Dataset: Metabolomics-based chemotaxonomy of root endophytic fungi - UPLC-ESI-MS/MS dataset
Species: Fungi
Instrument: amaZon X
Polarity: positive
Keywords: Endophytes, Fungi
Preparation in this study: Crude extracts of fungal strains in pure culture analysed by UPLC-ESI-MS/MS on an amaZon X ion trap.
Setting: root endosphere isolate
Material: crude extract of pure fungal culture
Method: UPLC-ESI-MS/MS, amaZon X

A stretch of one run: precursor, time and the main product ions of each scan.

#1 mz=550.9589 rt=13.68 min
440.9901 4
346.8655 7
326.0413 11
313.9907 4
299.1861 10
298.1558 100
296.0532 3

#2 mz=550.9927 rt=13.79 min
531.4735 29
477.9593 59
464.9714 7
455.2098 27
339.0221 40
327.2706 8
300.3032 9
299.2585 4
299.0526 12
298.0883 100
297.3031 24
296.1457 6
290.8030 21

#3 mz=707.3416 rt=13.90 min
690.3336 2
689.4595 7
687.6179 12
673.5537 14
647.3328 6
637.1785 7
628.1469 15
627.5043 3
627.2411 14
626.9286 11
626.2490 100
625.8047 4
625.5201 13
625.3351 20
624.0831 4
603.4595 28
564.2711 7
548.1467 26
539.3033 13
506.2431 2
506.0798 9
406.0224 12
397.0219 8
395.0840 10
371.9546 2
357.0852 7
324.0844 7
316.8328 4

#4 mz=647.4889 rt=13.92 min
645.8886 3
645.4264 100
630.2167 2
629.2094 4
627.5217 4
603.3784 4
567.1764 2
564.0527 6
548.5219 4
547.4904 3
513.1475 6
486.0840 3
485.3029 12
481.1156 8
477.0265 7
475.0879 6
459.8659 10
445.1165 3
438.2097 6
423.8356 4
421.0208 1
420.1154 4
419.1470 5
392.1467 7
380.2391 1
368.9318 3
314.9150 1

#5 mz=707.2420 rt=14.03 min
705.3976 57
691.1805 75
689.3674 28
688.4587 14
679.4277 15
664.1785 44
663.5536 24
663.3979 87
661.4905 44
626.2983 24
625.0645 14
624.2123 15
623.4904 38
606.7724 41
587.2405 90
564.3722 100
523.1779 28
493.2087 14
452.8340 26
452.1760 13
435.0849 19
423.0535 34
383.1485 34
366.9907 31
331.2397 20
311.8655 17
284.0529 22
236.8017 12

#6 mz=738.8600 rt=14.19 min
719.5536 4
692.3969 2
670.4781 2
655.1474 2
640.2402 1
625.6476 2
599.4513 4
598.4279 1
577.2418 1
502.1467 2
501.1678 9
500.1735 17
485.3107 2
485.0595 2
484.1962 6
483.2032 22
482.2168 43
475.1961 20
474.1964 46
458.2346 5
457.1876 38
456.7773 2
456.1506 100
439.2539 3
426.1186 1
369.1049 5
237.0716 3
235.9643 25

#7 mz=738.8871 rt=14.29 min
737.2421 3
616.2094 3
599.3116 2
597.3809 3
597.2162 5
553.0532 3
501.2935 3
501.0903 4
500.5667 3
500.1513 22
495.2404 3
485.1156 3
483.2560 4
483.0623 14
482.2500 11
482.1223 30
475.2602 11
474.1897 47
458.1891 8
457.1879 43
456.1598 100
450.0216 3
439.8654 2
438.4604 4
412.3171 12
337.0844 2
285.1777 2
236.0021 16

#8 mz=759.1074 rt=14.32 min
757.5615 11
757.3929 19
717.6186 3
701.5222 3
686.4415 9
674.5181 9
673.4657 73
657.5134 5
643.3972 7
601.2799 3
587.3030 3
576.2562 5
575.2943 10
501.1465 3
499.2853 18
498.2168 38
497.2231 17
496.2261 48
481.2642 14
481.0571 21
480.1770 100
479.1496 31
478.1820 98
477.2916 4
459.1469 5
393.1173 6
293.0227 4
236.0222 8

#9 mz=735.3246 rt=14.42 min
731.4258 3
727.8357 3
655.2613 14
654.2726 48
653.3137 100
652.3361 3
604.4594 2
534.1075 3
533.1005 9
521.9193 3
521.1038 5
520.1633 31
519.2616 10
519.0920 53
518.4896 4
518.1239 3
517.1742 8
515.2460 2
504.3141 3
503.3528 2
503.1869 5
502.1772 27
501.1999 80
500.8048 6
496.9514 2
386.0986 6
385.0921 31
276.9515 2

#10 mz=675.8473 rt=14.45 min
659.3498 5
658.3792 9
657.3466 56
647.0921 6
646.3365 6
645.3510 6
597.0219 14
593.3005 9
592.2715 7
562.2092 6
542.2273 38
541.1909 90
511.1782 9
510.2404 8
493.1468 6
422.0219 6
420.0407 15
419.7221 13
419.0123 57
418.7792 21
392.0662 6
390.9503 5
389.9934 13
388.9611 100
328.9844 7
284.9175 18
245.1467 8
233.0220 12

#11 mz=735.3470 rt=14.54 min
718.6160 55
717.4839 36
717.0859 38
716.4908 20
715.5937 16
715.2414 16
671.2885 34
667.2424 18
656.7717 27
655.3174 58
654.4232 100
653.2052 19
608.3029 34
591.1990 31
523.2090 21
520.5598 25
520.0598 90
519.0333 34
518.3971 44
507.2095 22
502.1791 21
502.0265 18
501.1343 40
470.8964 17
446.8967 22
438.9905 37
386.0842 33
362.2403 24

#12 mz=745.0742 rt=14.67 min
677.3941 2
677.2500 4
676.3024 13
675.2959 19
667.4905 4
666.5215 2
665.8998 1
665.3625 12
664.3618 100
663.8680 3
663.3321 75
610.3387 1
608.3078 14
607.5684 4
607.3103 16
602.3031 8
551.8962 2
